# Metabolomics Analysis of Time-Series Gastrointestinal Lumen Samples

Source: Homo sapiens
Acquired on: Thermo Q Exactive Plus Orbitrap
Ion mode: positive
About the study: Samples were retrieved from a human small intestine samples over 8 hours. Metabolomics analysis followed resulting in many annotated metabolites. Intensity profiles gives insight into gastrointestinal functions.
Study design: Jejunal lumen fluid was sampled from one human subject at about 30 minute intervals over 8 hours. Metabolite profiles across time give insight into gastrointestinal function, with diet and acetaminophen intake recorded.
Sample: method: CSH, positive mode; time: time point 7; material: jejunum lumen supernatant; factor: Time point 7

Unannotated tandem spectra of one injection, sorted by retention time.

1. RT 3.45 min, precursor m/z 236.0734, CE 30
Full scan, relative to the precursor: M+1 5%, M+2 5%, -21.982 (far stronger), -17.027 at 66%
* 104.0710 0.434
* 112.1094 0.045
* 121.8668 0.043
* 141.0010 0.196
* 173.9620 0.047
* 219.0483 1.000
* 236.0720 0.057

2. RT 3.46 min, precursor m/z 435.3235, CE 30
* 71.9416 0.817
* 79.0641 0.710
* 80.9483 0.776
* 200.9407 1.000
* 282.9032 0.889

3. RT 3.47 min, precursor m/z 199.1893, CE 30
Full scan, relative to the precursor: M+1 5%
* 74.0967 0.011
* 83.0858 0.006
* 199.1893 1.000

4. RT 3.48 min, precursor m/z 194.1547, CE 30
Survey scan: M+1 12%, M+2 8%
* 135.0445 0.040
* 194.1546 1.000

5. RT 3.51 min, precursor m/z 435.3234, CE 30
* 72.2599 0.746
* 77.0300 0.787
* 82.3874 0.897
* 149.0236 1.000
* 180.4865 0.870
* 202.5294 0.896

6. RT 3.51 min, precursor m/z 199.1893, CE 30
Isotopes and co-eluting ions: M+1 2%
* 74.0966 0.008
* 83.0857 0.007
* 98.1050 0.006
* 199.1894 1.000

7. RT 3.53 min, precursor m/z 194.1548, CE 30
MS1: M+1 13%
* 98.0602 0.010
* 135.0447 0.044
* 194.1547 1.000

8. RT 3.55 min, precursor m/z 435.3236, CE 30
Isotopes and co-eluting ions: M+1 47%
* 118.3474 0.966
* 338.9027 1.000

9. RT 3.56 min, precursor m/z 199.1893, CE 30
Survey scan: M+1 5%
* 74.0968 0.012
* 84.0890 0.006
* 199.1895 1.000

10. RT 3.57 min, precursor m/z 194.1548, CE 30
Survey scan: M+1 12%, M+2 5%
* 98.0602 0.010
* 135.0447 0.045
* 194.1548 1.000

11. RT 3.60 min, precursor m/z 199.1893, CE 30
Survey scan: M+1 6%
* 74.0967 0.012
* 199.1895 1.000

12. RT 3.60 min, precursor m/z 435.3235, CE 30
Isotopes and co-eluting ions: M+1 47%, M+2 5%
* 80.8575 0.190
* 87.5405 0.181
* 89.6511 0.207
* 90.9768 0.209
* 133.5135 0.217
* 194.5903 0.203
* 198.3976 1.000
* 198.5691 0.234
* 319.6788 0.247

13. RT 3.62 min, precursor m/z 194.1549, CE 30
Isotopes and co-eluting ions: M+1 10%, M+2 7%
* 98.0602 0.011
* 135.0445 0.046
* 194.1548 1.000

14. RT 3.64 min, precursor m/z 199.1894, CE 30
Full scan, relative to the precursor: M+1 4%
* 74.0967 0.011
* 83.0857 0.006
* 100.0757 0.006
* 199.1896 1.000

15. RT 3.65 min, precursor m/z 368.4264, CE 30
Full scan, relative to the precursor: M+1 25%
* 92.1020 0.009
* 92.1088 0.006
* 197.3362 0.012
* 368.4264 1.000

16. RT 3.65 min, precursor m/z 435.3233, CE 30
* 93.9760 0.830
* 118.3555 0.914
* 244.8277 1.000
* 254.1412 0.875

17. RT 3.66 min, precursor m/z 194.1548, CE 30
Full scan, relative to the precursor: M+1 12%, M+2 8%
* 98.0606 0.010
* 135.0445 0.043
* 194.1547 1.000

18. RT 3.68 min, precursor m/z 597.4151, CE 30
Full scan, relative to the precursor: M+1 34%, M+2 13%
* 203.0537 0.010
* 548.0439 0.006
* 597.4146 1.000

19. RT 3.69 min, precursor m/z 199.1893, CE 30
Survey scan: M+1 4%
* 74.0967 0.011
* 199.1895 1.000

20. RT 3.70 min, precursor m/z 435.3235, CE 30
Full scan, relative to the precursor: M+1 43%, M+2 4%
* 164.0218 1.000
* 172.2562 0.914
* 208.3170 0.937
* 237.2646 0.965

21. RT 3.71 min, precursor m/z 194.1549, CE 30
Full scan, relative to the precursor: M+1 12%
* 98.0604 0.011
* 135.0446 0.045
* 194.1547 1.000

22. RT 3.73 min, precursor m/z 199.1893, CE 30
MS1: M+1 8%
* 74.0966 0.006
* 199.1894 1.000

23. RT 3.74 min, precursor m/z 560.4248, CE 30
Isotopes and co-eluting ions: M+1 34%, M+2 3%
* 102.1281 1.000

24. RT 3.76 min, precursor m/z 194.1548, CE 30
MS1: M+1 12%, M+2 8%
* 98.0602 0.012
* 135.0445 0.059
* 194.1547 1.000

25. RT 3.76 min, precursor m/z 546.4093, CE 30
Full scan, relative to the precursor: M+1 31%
* 88.1124 1.000

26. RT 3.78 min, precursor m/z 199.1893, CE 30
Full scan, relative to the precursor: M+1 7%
* 74.0966 0.010
* 83.0858 0.008
* 100.0758 0.006
* 199.1895 1.000

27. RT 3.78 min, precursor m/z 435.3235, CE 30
* 85.2767 0.622
* 91.6458 0.704
* 128.0019 0.662
* 136.5444 0.673
* 193.2075 0.653
* 202.5302 1.000
* 249.7983 0.766

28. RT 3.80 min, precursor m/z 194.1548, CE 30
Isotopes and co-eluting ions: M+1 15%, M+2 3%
* 98.0600 0.010
* 135.0446 0.045
* 194.1547 1.000

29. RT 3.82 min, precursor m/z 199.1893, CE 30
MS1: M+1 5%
* 74.0966 0.008
* 199.1894 1.000

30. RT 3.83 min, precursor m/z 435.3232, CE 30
* 75.0729 0.753
* 81.9451 0.823
* 107.6976 0.898
* 139.7253 1.000
* 167.6621 0.873
* 202.5417 0.888
* 274.8611 0.909

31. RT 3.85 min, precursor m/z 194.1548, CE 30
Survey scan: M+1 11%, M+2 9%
* 98.0602 0.010
* 135.0445 0.044
* 194.1547 1.000

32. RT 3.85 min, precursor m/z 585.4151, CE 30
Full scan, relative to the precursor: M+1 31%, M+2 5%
* 72.4278 0.010
* 80.6432 0.013
* 93.1933 0.010
* 119.6999 0.010
* 146.3469 0.011
* 201.0529 0.016
* 203.0554 0.015
* 281.3919 0.011
* 585.4147 1.000

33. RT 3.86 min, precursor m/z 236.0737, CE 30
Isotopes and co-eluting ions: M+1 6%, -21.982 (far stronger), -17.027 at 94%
* 95.0493 0.043
* 104.0711 0.566
* 141.0007 0.297
* 171.1217 0.081
* 219.0483 1.000
* 236.0734 0.055

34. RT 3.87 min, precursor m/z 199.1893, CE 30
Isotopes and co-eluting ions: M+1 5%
* 74.0965 0.010
* 83.0857 0.007
* 199.1894 1.000

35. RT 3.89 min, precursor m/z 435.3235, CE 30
* 92.2349 1.000
* 158.7256 0.751
* 202.5322 0.739
* 237.8357 0.862

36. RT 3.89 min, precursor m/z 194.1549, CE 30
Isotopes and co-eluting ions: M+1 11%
* 98.0604 0.009
* 135.0445 0.045
* 194.1547 1.000

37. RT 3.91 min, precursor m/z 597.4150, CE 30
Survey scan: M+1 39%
* 150.1225 0.008
* 597.4149 1.000

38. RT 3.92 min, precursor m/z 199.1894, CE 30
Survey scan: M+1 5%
* 74.0967 0.009
* 83.0859 0.007
* 100.0760 0.007
* 199.1895 1.000

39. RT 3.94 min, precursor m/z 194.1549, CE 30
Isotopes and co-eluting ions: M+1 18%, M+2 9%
* 98.0602 0.010
* 135.0447 0.049
* 194.1547 1.000

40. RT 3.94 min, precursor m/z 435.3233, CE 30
* 160.9671 0.915
* 236.9039 0.911
* 348.8858 0.962
* 384.4145 1.000

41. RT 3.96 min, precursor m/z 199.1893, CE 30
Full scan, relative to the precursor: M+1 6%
* 74.0967 0.007
* 83.0857 0.007
* 100.0760 0.006
* 199.1894 1.000

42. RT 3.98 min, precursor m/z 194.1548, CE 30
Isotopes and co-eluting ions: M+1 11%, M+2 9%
* 98.0604 0.010
* 135.0445 0.044
* 194.1547 1.000

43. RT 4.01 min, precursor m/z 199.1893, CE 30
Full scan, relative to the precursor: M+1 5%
* 74.0967 0.011
* 199.1894 1.000

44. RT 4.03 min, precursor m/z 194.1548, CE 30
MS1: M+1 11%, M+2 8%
* 98.0604 0.010
* 135.0445 0.041
* 194.1547 1.000

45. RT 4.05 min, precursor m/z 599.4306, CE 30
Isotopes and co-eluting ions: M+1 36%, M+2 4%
* 149.8505 0.010
* 599.4304 1.000

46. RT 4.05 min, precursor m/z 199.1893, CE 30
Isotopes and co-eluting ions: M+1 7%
* 74.0965 0.009
* 83.0857 0.007
* 199.1893 1.000

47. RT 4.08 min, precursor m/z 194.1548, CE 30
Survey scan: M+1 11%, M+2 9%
* 98.0602 0.010
* 135.0444 0.041
* 194.1546 1.000

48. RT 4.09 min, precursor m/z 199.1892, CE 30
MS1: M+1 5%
* 74.0966 0.009
* 199.1895 1.000

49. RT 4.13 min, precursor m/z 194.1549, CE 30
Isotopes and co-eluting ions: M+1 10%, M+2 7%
* 98.0603 0.013
* 135.0447 0.043
* 194.1547 1.000

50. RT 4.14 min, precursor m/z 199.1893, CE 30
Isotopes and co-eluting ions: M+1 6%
* 74.0967 0.010
* 199.1895 1.000

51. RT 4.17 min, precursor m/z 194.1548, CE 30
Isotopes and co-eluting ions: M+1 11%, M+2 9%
* 98.0601 0.009
* 135.0446 0.045
* 194.1546 1.000

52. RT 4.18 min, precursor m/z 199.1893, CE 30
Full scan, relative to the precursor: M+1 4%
* 74.0966 0.010
* 196.9113 0.007
* 199.1895 1.000

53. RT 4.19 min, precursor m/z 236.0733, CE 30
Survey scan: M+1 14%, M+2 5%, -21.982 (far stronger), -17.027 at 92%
* 95.0493 0.049
* 104.0709 0.398
* 141.0006 0.245
* 171.1204 0.061
* 200.8772 0.068
* 219.0481 1.000
* 236.0725 0.171

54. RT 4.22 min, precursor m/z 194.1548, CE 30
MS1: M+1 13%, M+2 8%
* 98.0603 0.012
* 135.0446 0.040
* 194.1547 1.000

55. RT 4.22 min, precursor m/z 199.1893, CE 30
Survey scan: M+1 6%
* 74.0967 0.012
* 83.0858 0.006
* 84.0891 0.006
* 196.9265 0.008
* 199.1895 1.000

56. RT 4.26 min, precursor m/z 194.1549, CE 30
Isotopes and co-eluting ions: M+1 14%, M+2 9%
* 98.0603 0.013
* 135.0444 0.037
* 194.1547 1.000

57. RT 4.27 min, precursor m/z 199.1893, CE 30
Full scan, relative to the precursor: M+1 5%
* 74.0966 0.010
* 83.0855 0.007
* 196.9273 0.007
* 199.1894 1.000

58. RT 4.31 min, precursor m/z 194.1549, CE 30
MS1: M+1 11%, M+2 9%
* 98.0604 0.012
* 135.0446 0.048
* 194.1547 1.000

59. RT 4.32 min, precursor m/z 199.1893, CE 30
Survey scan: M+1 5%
* 74.0966 0.010
* 83.0855 0.006
* 199.1894 1.000

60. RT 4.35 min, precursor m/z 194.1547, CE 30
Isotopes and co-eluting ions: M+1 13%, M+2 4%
* 98.0602 0.011
* 135.0445 0.041
* 194.1546 1.000

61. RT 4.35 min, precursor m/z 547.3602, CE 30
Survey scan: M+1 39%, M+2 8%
* 90.9770 0.203
* 479.3727 1.000

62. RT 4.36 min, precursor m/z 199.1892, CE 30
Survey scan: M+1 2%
* 74.0965 0.010
* 83.0857 0.007
* 199.1894 1.000

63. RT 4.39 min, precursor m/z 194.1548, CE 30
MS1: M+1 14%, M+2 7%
* 98.0600 0.011
* 135.0444 0.037
* 194.1546 1.000

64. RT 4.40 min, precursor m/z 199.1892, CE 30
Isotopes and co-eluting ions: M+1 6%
* 74.0965 0.009
* 83.0857 0.006
* 197.0038 0.007
* 199.1893 1.000

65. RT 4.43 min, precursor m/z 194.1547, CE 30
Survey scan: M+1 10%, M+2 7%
* 84.0446 0.008
* 98.0602 0.009
* 135.0447 0.035
* 194.1546 1.000

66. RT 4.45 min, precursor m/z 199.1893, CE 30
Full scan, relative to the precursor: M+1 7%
* 74.0966 0.009
* 83.0858 0.007
* 199.1894 1.000

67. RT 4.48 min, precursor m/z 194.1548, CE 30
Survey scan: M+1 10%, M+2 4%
* 98.0603 0.011
* 135.0446 0.047
* 194.1546 1.000

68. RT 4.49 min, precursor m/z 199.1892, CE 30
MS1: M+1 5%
* 74.0966 0.010
* 197.0071 0.009
* 199.1894 1.000

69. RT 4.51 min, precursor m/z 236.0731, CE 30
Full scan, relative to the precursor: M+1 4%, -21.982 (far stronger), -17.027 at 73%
* 104.0709 0.446
* 109.9708 0.041
* 141.0011 0.229
* 171.1218 0.052
* 200.9263 0.041
* 200.9448 0.084
* 219.0484 1.000
* 236.0729 0.103

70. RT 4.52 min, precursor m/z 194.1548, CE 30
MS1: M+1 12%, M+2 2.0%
* 98.0603 0.008
* 135.0445 0.042
* 194.1546 1.000

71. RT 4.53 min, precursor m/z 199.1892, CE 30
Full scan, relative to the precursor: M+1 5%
* 74.0964 0.010
* 83.0856 0.005
* 199.1893 1.000

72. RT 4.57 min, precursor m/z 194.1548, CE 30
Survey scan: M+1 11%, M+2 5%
* 98.0603 0.008
* 135.0445 0.041
* 194.1547 1.000

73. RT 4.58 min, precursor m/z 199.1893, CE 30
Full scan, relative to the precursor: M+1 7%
* 74.0967 0.011
* 199.1894 1.000

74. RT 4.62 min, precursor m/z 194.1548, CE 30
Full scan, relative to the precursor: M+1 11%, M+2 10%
* 98.0603 0.011
* 135.0445 0.041
* 194.1547 1.000

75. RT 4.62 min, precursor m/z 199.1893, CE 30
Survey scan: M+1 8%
* 74.0966 0.010
* 83.0859 0.006
* 199.1894 1.000

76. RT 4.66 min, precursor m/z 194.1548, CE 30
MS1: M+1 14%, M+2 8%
* 98.0603 0.008
* 135.0446 0.038
* 194.1547 1.000

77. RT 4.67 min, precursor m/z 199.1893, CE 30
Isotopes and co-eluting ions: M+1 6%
* 74.0966 0.010
* 199.1895 1.000

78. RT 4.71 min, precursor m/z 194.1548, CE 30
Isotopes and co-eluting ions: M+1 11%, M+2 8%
* 84.0445 0.007
* 98.0604 0.009
* 135.0446 0.037
* 194.1547 1.000

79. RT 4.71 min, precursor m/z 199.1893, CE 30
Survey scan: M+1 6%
* 74.0965 0.011
* 100.0760 0.006
* 199.1894 1.000

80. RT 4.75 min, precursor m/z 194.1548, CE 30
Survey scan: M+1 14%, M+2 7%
* 98.0604 0.010
* 135.0447 0.041
* 194.1547 1.000

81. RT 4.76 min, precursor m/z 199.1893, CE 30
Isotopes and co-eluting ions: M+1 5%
* 74.0965 0.009
* 199.1894 1.000

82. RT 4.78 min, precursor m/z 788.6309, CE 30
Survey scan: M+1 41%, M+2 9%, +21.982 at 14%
* 86.0967 0.077
* 125.0004 0.035
* 184.0740 1.000
* 196.7882 0.044
* 788.6403 0.063

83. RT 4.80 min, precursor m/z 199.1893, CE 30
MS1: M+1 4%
* 74.0967 0.010
* 83.0856 0.005
* 199.1894 1.000

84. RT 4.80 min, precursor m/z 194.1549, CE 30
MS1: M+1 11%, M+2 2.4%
* 98.0604 0.011
* 135.0445 0.042
* 194.1547 1.000

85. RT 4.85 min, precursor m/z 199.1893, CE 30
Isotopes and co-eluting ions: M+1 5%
* 74.0965 0.007
* 199.1894 1.000

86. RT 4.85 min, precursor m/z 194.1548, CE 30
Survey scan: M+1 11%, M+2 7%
* 98.0602 0.008
* 135.0444 0.040
* 194.1546 1.000

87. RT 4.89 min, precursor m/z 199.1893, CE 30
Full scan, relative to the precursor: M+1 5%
* 74.0968 0.011
* 83.0859 0.007
* 84.0892 0.005
* 111.1171 0.006
* 199.1895 1.000

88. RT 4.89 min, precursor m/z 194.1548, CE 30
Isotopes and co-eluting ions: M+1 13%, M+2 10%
* 98.0606 0.007
* 135.0446 0.041
* 194.1547 1.000

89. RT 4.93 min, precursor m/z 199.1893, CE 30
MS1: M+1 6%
* 74.0966 0.008
* 111.1173 0.006
* 199.1895 1.000

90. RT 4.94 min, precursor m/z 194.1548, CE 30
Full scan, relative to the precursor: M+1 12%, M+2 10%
* 98.0603 0.009
* 135.0446 0.036
* 194.1547 1.000

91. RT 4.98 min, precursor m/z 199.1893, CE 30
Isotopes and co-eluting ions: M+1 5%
* 74.0965 0.008
* 84.0891 0.005
* 100.0760 0.007
* 199.1894 1.000
